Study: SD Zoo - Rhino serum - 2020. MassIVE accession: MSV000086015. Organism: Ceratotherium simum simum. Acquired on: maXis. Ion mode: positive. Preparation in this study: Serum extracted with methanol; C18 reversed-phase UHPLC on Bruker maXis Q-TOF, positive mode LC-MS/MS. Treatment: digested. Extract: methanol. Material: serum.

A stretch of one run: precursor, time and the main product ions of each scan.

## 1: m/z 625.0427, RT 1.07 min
477.9898; 4 | 540.0067; 12 | 558.0176; 5
622.0282; 100 | 623.0308; 19

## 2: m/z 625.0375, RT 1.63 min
477.9897; 4 | 540.0074; 12 | 558.0170; 4
622.0281; 100 | 623.0318; 19

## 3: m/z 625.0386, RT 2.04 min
475.9935; 3 | 477.9903; 5 | 540.0058; 13
558.0172; 4 | 622.0289; 100 | 623.0312; 18

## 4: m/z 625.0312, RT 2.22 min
477.9906; 5 | 540.0061; 11 | 558.0153; 4
622.0289; 100 | 623.0323; 19

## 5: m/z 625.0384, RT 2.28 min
393.9694; 4 | 477.9892; 5 | 540.0070; 12
558.0159; 4 | 622.0283; 100 | 623.0323; 20

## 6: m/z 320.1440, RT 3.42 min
103.0549; 5 | 123.0823; 6 | 164.0424; 32
165.0482; 100 | 166.0519; 5 | 167.0447; 6
302.1353; 10 | 303.1367; 6 | 320.1445; 16

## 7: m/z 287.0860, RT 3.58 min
119.0639; 3 | 124.0527; 8 | 132.0680; 4
136.0194; 17 | 149.0112; 4 | 163.0323; 100
164.0394; 56 | 165.0248; 8 | 165.0476; 55
166.0470; 7 | 167.0447; 6 | 209.0499; 4
227.0611; 6 | 245.0699; 12 | 287.0858; 20

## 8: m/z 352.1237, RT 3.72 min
118.0650; 3 | 145.0755; 100 | 146.0602; 17
163.0325; 8 | 165.0478; 18 | 171.0550; 10
188.0797; 5

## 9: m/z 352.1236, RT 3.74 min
145.0756; 100 | 146.0598; 12 | 146.0788; 17
147.0629; 4 | 163.0329; 7 | 165.0473; 22
171.0559; 13 | 178.0457; 4 | 188.0827; 6

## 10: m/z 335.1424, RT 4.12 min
150.0236; 3 | 163.0350; 8 | 164.0403; 99
165.0475; 100 | 166.0503; 11 | 167.0435; 5
317.1321; 28 | 318.1367; 4 | 335.1424; 47

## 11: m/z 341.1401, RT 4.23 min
133.0771; 38 | 137.0596; 81 | 150.1165; 13
177.0479; 100 | 177.1033; 23 | 187.0743; 22
203.0835; 17 | 217.0858; 11 | 219.0819; 9
227.0737; 10 | 231.0815; 15 | 239.0692; 13
240.0729; 10 | 247.0737; 9 | 248.0821; 16
255.0625; 12 | 262.1020; 10 | 263.1080; 15
270.0888; 9 | 271.0970; 13 | 277.0843; 9
291.1044; 20

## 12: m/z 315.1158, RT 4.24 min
136.0207; 5 | 163.0336; 43 | 164.0397; 100
165.0445; 11 | 166.0392; 3 | 271.0547; 15
272.0586; 13 | 313.1024; 8 | 315.1169; 19

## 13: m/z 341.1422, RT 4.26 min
129.0718; 5 | 131.0044; 5 | 133.0756; 51
134.0776; 7 | 137.0613; 10 | 145.1029; 5
149.0509; 4 | 149.1083; 12 | 150.1144; 18
165.0474; 9 | 175.0737; 7 | 177.0484; 100
177.1024; 18 | 178.0504; 12 | 178.1026; 6
179.0415; 9 | 182.1031; 5 | 187.0777; 5
211.0788; 4 | 231.0837; 6 | 263.1049; 4
313.2028; 5

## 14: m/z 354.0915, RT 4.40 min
131.0718; 8 | 136.0203; 14 | 163.0325; 100
164.0373; 12 | 165.0488; 29 | 166.0536; 5
189.0072; 6 | 189.0488; 34 | 190.0518; 5
191.0459; 7 | 219.0980; 5 | 221.0191; 13
223.0186; 7 | 223.0955; 5 | 233.1081; 20
234.1137; 10 | 258.1003; 5 | 259.1105; 6
276.0605; 7 | 290.0755; 10 | 292.0931; 42
309.0848; 6

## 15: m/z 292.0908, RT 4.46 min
130.0645; 15 | 131.0623; 4 | 136.0216; 12
143.0906; 4 | 160.0232; 4 | 163.0319; 100
164.0376; 19 | 165.0264; 6 | 179.0370; 4
179.0710; 5 | 235.1250; 5 | 258.1001; 5
259.1080; 9 | 260.1171; 11 | 274.2149; 6
292.0898; 81

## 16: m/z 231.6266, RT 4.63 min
70.0658; 4 | 106.0611; 5 | 115.0366; 12
131.0578; 5 | 163.0312; 16 | 164.0403; 100
165.0458; 39 | 166.0387; 5 | 191.0583; 10

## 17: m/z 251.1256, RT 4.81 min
98.9753; 5 | 111.0456; 4 | 121.0278; 71
122.0307; 8 | 149.0595; 100 | 177.0909; 4
205.1215; 43 | 233.1144; 5

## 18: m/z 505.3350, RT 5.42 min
139.0062; 4 | 165.0462; 17 | 174.1277; 4
193.0388; 4 | 265.1588; 5 | 271.0840; 4
279.0584; 4 | 505.3351; 100

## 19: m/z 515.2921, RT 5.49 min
83.0864; 6 | 123.0406; 11 | 165.0507; 6
189.0390; 5 | 205.0795; 51 | 206.0810; 7
211.1344; 10 | 223.0911; 7 | 265.1415; 5
279.1684; 8 | 292.0963; 5 | 513.3223; 10
515.2968; 100

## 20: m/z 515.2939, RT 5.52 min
98.9749; 6 | 123.0401; 5 | 147.1190; 5
175.0304; 7 | 193.1223; 8 | 205.0797; 50
206.0817; 6 | 211.1341; 7 | 237.1076; 6
273.0960; 5 | 279.1729; 9 | 293.1397; 6
513.3076; 6 | 515.2925; 100

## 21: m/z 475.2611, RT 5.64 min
97.0995; 5 | 116.9845; 3 | 137.0584; 3
147.1162; 5 | 157.1004; 4 | 165.0475; 100
165.1304; 3 | 166.0491; 6 | 167.0445; 5
193.1227; 13 | 211.1319; 15 | 212.1366; 4
221.0745; 4 | 247.1367; 3 | 277.2176; 6
287.1604; 4 | 441.2977; 3 | 457.2520; 5
459.2619; 18 | 460.2802; 5 | 473.2472; 4
475.2615; 39

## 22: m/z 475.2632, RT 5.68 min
81.0326; 6 | 83.0851; 6 | 95.0490; 4
95.0845; 4 | 111.0800; 7 | 133.0751; 4
137.0956; 4 | 139.1109; 13 | 147.0816; 4
147.1167; 4 | 165.0477; 100 | 166.0504; 17
167.0447; 7 | 175.1103; 4 | 193.1224; 21
211.1337; 30 | 224.2447; 4 | 247.1255; 4
457.2546; 8 | 459.2719; 14 | 473.2478; 6
475.2629; 72

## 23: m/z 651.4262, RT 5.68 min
235.1326; 2 | 648.3095; 4 | 648.3869; 2
649.3442; 3 | 651.4293; 100

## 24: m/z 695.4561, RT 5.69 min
335.2149; 3 | 398.2442; 4 | 695.4569; 100

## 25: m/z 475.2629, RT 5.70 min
81.0325; 4 | 93.0676; 4 | 119.0838; 6
125.0947; 5 | 137.0949; 4 | 139.1112; 14
155.1070; 6 | 165.0475; 100 | 166.0500; 7
167.0438; 13 | 175.1110; 6 | 189.0483; 7
193.1237; 8 | 194.1225; 4 | 211.1340; 29
212.1370; 8 | 287.1553; 5 | 345.1565; 5
457.2475; 6 | 459.2675; 14 | 473.2440; 11
475.2621; 92

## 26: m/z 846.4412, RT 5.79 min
119.0848; 14 | 135.0799; 5 | 281.1386; 3
415.2127; 11 | 437.1939; 100 | 438.1969; 8

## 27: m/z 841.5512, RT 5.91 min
209.0826; 6 | 357.2041; 5 | 425.2204; 4
437.1933; 43 | 438.1951; 15 | 841.5498; 100

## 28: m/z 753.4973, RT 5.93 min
237.1098; 3 | 279.2326; 2 | 437.1935; 37
438.1993; 14 | 439.2026; 2 | 440.1999; 2
525.1048; 2 | 753.4976; 100

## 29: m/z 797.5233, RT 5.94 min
123.0805; 3 | 293.1359; 2 | 381.1960; 2
385.1823; 3 | 437.1240; 3 | 437.1930; 36
438.1935; 16 | 439.2003; 6 | 797.5244; 100

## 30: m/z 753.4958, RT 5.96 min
132.9857; 2 | 195.0995; 2 | 437.1920; 19
438.1973; 10 | 439.1989; 2 | 753.4979; 100

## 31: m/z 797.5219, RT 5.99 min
193.0826; 4 | 223.0981; 4 | 311.1483; 5
383.1797; 4 | 423.1969; 3 | 437.1956; 13
438.1903; 6 | 797.5241; 100

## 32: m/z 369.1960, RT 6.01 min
121.1015; 4 | 163.0321; 27 | 164.0409; 7
165.0464; 4 | 191.1439; 8 | 193.1282; 4
257.0742; 8 | 313.1372; 33 | 314.1400; 8
335.2151; 5 | 369.1993; 100

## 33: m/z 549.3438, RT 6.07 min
89.0578; 4 | 179.0676; 5 | 269.1357; 5
546.3362; 4 | 549.3416; 100

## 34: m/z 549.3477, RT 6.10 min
80.9482; 6 | 89.0598; 8 | 133.0836; 5
137.0577; 6 | 339.1886; 4 | 547.3133; 5
549.3412; 100

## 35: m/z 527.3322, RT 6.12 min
101.0969; 3 | 177.0901; 4 | 524.3239; 4
524.8152; 4 | 525.2955; 9 | 527.3307; 100

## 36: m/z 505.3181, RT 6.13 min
101.0573; 6 | 123.0810; 5 | 133.0879; 6
147.1044; 4 | 165.0516; 4 | 197.0779; 5
359.2187; 6 | 391.1854; 4 | 438.3131; 4
468.3336; 5 | 469.3300; 4 | 486.3372; 5
502.8020; 6 | 503.2972; 4 | 505.3153; 100

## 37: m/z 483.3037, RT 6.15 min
123.0793; 10 | 133.0863; 7 | 237.1053; 9
295.1515; 7 | 481.2443; 6 | 483.3022; 100

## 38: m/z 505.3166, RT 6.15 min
165.0480; 8 | 191.0640; 6 | 333.1774; 7
351.1807; 7 | 468.3376; 8 | 486.3324; 5
502.3099; 8 | 502.7968; 5 | 503.3110; 5
505.3170; 100

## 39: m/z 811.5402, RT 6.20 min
197.0833; 2 | 337.1649; 2 | 339.1915; 2
811.5374; 100

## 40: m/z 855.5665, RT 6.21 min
123.0432; 3 | 237.1194; 2 | 437.1890; 3
457.2261; 2 | 855.5623; 100

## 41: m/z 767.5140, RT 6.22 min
151.0733; 2 | 320.1288; 1 | 767.5111; 100

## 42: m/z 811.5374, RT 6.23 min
183.0409; 1 | 811.5374; 100

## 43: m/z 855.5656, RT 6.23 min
855.4794; 3 | 855.5676; 100

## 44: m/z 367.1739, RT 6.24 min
105.0648; 5 | 138.0536; 4 | 158.0735; 4
165.0486; 100 | 166.0511; 9 | 167.0438; 11
173.0951; 13 | 179.0667; 9 | 201.1274; 32
237.1067; 7 | 293.1405; 6

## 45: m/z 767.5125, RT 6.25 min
181.0801; 1 | 279.1111; 1 | 767.5124; 100

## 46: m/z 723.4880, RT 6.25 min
117.0925; 1 | 181.0851; 3 | 197.0823; 1
355.1814; 2 | 437.1894; 2 | 723.4874; 100

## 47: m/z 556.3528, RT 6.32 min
89.0575; 5 | 133.0857; 5 | 145.1204; 2
159.1385; 3 | 165.0870; 2 | 177.1127; 2
179.1062; 3 | 181.0854; 2 | 205.0781; 2
237.1052; 2 | 336.2477; 2 | 351.1857; 2
553.3365; 3 | 553.8361; 4 | 556.3494; 100

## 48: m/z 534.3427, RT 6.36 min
89.0609; 5 | 101.0947; 2 | 123.0439; 2
133.0832; 4 | 165.0459; 3 | 177.1128; 2
197.0794; 2 | 209.0788; 3 | 211.0956; 2
319.1567; 2 | 358.1607; 2 | 531.3156; 3
534.3383; 100

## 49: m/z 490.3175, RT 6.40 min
159.1357; 4 | 165.0479; 3 | 179.0270; 6
357.1492; 3 | 405.1667; 3 | 487.8017; 6
490.3140; 100

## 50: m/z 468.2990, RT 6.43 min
89.0580; 8 | 133.0826; 14 | 137.0550; 7
165.0482; 23 | 237.1084; 8 | 279.1217; 7
465.2910; 14 | 468.2979; 100

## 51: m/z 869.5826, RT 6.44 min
253.1053; 2 | 869.5807; 100

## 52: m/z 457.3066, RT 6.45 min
80.9469; 6 | 81.0691; 9 | 101.0969; 4
119.0853; 5 | 163.0338; 9 | 163.0756; 4
164.0908; 5 | 165.0490; 32 | 167.0435; 4
209.0773; 4 | 216.1037; 4 | 237.1104; 5
293.2130; 8 | 329.1675; 7 | 347.1791; 10
373.2153; 5 | 422.2009; 12 | 423.2014; 8
437.2261; 27 | 438.2265; 5 | 439.2336; 6
455.2366; 100

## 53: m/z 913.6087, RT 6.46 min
913.6092; 100

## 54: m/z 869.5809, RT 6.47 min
869.3987; 2 | 869.5793; 100

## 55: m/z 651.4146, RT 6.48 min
87.0623; 2 | 103.0736; 3 | 133.0851; 5
145.1227; 2 | 223.0915; 2 | 279.1122; 2
292.0909; 4 | 337.1700; 2 | 338.0963; 2
353.2014; 2 | 358.1442; 2 | 651.4117; 100

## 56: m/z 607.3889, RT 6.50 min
89.0594; 5 | 101.0591; 2 | 133.0856; 4
143.1044; 2 | 145.1206; 2 | 146.1208; 2
147.1015; 2 | 159.1367; 3 | 177.1135; 2
255.1217; 2 | 315.1924; 2 | 327.1851; 2
341.2019; 2 | 353.2053; 2 | 357.1466; 2
407.1902; 2 | 604.8906; 2 | 605.3665; 3
607.3842; 100

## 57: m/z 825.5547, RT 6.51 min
89.0601; 1 | 195.0990; 2 | 203.1631; 1
341.2067; 1 | 369.1518; 1 | 407.1806; 2
825.5550; 100

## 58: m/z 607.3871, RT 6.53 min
89.0581; 4 | 133.0856; 5 | 181.0827; 2
209.0756; 2 | 251.0919; 2 | 291.1185; 2
295.0924; 3 | 319.2249; 2 | 329.1933; 3
335.1888; 3 | 341.2094; 2 | 362.2695; 2
604.3965; 3 | 605.3051; 2 | 605.3961; 3
607.3831; 100

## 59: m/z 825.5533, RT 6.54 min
137.0608; 1 | 237.1086; 2 | 267.1172; 1
341.1983; 2 | 354.2599; 2 | 357.1458; 1
825.5515; 100

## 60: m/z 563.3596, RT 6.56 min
89.0578; 5 | 101.0957; 1 | 102.0674; 2
103.0728; 2 | 123.0408; 2 | 129.0918; 2
133.0845; 6 | 145.1218; 3 | 147.1019; 1
159.1390; 2 | 267.1192; 3 | 335.1910; 2
560.3417; 2 | 560.8521; 2 | 561.3464; 2
563.3577; 100

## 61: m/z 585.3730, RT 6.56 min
73.0272; 2 | 89.0586; 1 | 103.0761; 2
123.0395; 2 | 133.0843; 3 | 177.0886; 1
177.1068; 1 | 237.1095; 2 | 293.1699; 1
311.1464; 2 | 325.1627; 2 | 347.1823; 2
582.3644; 3 | 582.8636; 4 | 583.3583; 2
585.3704; 100

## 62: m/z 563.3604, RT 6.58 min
89.0591; 2 | 115.1106; 1 | 133.0864; 2
145.1224; 2 | 157.1015; 1 | 177.0929; 2
211.0946; 2 | 433.2913; 1 | 475.2763; 1
560.8533; 2 | 561.3093; 1 | 561.3491; 1
563.3588; 100

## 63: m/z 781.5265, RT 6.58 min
209.0818; 2 | 341.2115; 2 | 781.5271; 100
